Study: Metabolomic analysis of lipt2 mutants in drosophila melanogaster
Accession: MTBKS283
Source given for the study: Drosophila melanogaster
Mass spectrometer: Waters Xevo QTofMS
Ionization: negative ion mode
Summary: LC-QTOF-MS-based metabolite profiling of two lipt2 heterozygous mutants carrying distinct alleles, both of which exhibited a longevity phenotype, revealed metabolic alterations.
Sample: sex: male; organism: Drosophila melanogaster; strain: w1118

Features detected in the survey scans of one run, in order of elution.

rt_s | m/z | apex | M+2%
992 | 234.984 | 1.8e1 | -
993 | 199.171 | 4.7e1 | -
994 | 99.006 | 3.0e1 | -
994 | 234.978 | 2.0e1 | -
995 | 89.025 | 3.1e1 | -
996 | 194.991 | 2.1e1 | -
998 | 284.272 | 4.9e1 | -
998 | 91.005 | 1.7e1 | -
999 | 112.986 | 3.5e2 | -
1001 | 102.957 | 2.0e1 | -
1001 | 100.934 | 4.6e2 | -
1001 | 130.944 | 4.1e2 | -
1001 | 101.933 | 6.0e1 | -
1001 | 119.035 | 4.3e1 | -
1001 | 125.043 | 3.6e1 | -
1001 | 262.981 | 2.4e1 | -
1001 | 111.027 | 1.9e1 | -
1001 | 116.972 | 1.8e1 | -
1001 | 102.933 | 1.8e1 | -
1002 | 141.015 | 4.6e3 | 2
1002 | 127.001 | 1.5e3 | 1
1002 | 223.020 | 3.9e2 | -
1002 | 305.024 | 3.9e2 | -
1002 | 59.015 | 3.6e2 | 1
1002 | 387.027 | 2.3e2 | -
1002 | 209.004 | 1.7e2 | -
1002 | 373.009 | 1.6e2 | -
1002 | 358.995 | 7.6e1 | -
1002 | 344.985 | 3.0e1 | -
1002 | 605.004 | 2.7e1 | -
1003 | 403.001 | 7.0e1 | -
1003 | 276.992 | 6.2e1 | -
1003 | 484.998 | 4.2e1 | -
1003 | 441.010 | 2.6e1 | -
1003 | 156.991 | 2.8e2 | -
1003 | 320.995 | 6.8e1 | -
1003 | 224.977 | 1.7e1 | -
1004 | 142.977 | 9.1e1 | -
1004 | 158.991 | 2.3e1 | -
1006 | 538.992 | 1.6e1 | -
1006 | 201.026 | 1.0e2 | -
1006 | 299.007 | 6.6e1 | -
1006 | 284.988 | 4.5e1 | -
1007 | 217.003 | 1.5e3 | -
1007 | 202.987 | 6.4e2 | -
1007 | 374.992 | 2.8e2 | -
1007 | 360.978 | 1.8e2 | -
1007 | 532.979 | 5.2e1 | -
1007 | 219.005 | 4.2e1 | -
1007 | 456.992 | 3.3e1 | -
1007 | 206.986 | 1.6e1 | -
1008 | 188.972 | 1.8e2 | -
1008 | 204.986 | 1.8e1 | -
1010 | 389.970 | 3.9e1 | -
1010 | 173.972 | 5.3e1 | -
1010 | 174.964 | 3.1e1 | -
1011 | 231.979 | 2.4e2 | -
1011 | 217.965 | 1.1e2 | -
1011 | 159.956 | 2.4e1 | -
1013 | 232.978 | 5.0e1 | -
1013 | 218.958 | 2.4e1 | -
1013 | 185.958 | 2.1e1 | -
1013 | 398.958 | 2.0e1 | -
1014 | 240.970 | 2.8e2 | -
1014 | 174.959 | 2.6e1 | -
1015 | 242.967 | 1.9e2 | 70
1015 | 228.947 | 4.4e1 | -
1015 | 170.946 | 3.4e1 | -
1015 | 154.932 | 2.6e1 | -
1015 | 128.956 | 1.7e1 | -
1015 | 182.964 | 1.2e2 | -
1015 | 226.952 | 7.8e1 | -
1015 | 184.961 | 6.8e1 | 76
1015 | 168.947 | 5.1e1 | -
1015 | 124.960 | 2.9e1 | -
1015 | 230.949 | 2.7e1 | -
1016 | 110.941 | 1.6e1 | -
1019 | 127.003 | 5.0e1 | -
1020 | 126.999 | 5.6e1 | -
1021 | 112.985 | 3.2e1 | -
1034 | 116.928 | 2.6e1 | -
1040 | 127.000 | 5.7e1 | -
1043 | 202.986 | 4.3e1 | -
1049 | 116.932 | 1.9e1 | -
1052 | 240.969 | 1.9e1 | -
1057 | 202.988 | 3.1e1 | -
1059 | 142.975 | 1.8e1 | -
1062 | 156.989 | 3.3e1 | -
1073 | 202.987 | 2.6e1 | -
1080 | 118.919 | 1.6e1 | -
1080 | 119.033 | 2.1e1 | -
1081 | 142.974 | 1.6e1 | -
1087 | 119.037 | 2.0e1 | -
1091 | 202.987 | 3.3e1 | -
1092 | 217.002 | 8.4e1 | 5
1095 | 119.033 | 2.2e1 | -
1106 | 240.970 | 1.6e1 | -
1117 | 118.918 | 2.2e1 | -
1122 | 119.035 | 2.4e1 | -
1123 | 202.988 | 3.5e1 | -
1127 | 112.985 | 2.2e1 | -
1131 | 202.984 | 2.7e1 | -
1133 | 142.974 | 1.6e1 | -
1141 | 119.038 | 2.2e1 | -
1142 | 118.920 | 1.9e1 | -
1147 | 112.989 | 1.6e1 | -
1152 | 118.918 | 1.6e1 | -
1154 | 119.034 | 2.4e1 | -
1156 | 202.988 | 2.6e1 | -
1157 | 142.973 | 1.6e1 | -
1163 | 112.986 | 2.5e1 | -
1170 | 217.003 | 7.4e1 | -
1170 | 119.035 | 2.1e1 | -
1173 | 118.916 | 2.4e1 | -
1180 | 127.001 | 5.2e1 | -
1180 | 202.990 | 2.5e1 | -
1183 | 118.918 | 1.8e1 | -
1185 | 202.988 | 2.6e1 | -
1193 | 202.985 | 2.4e1 | -
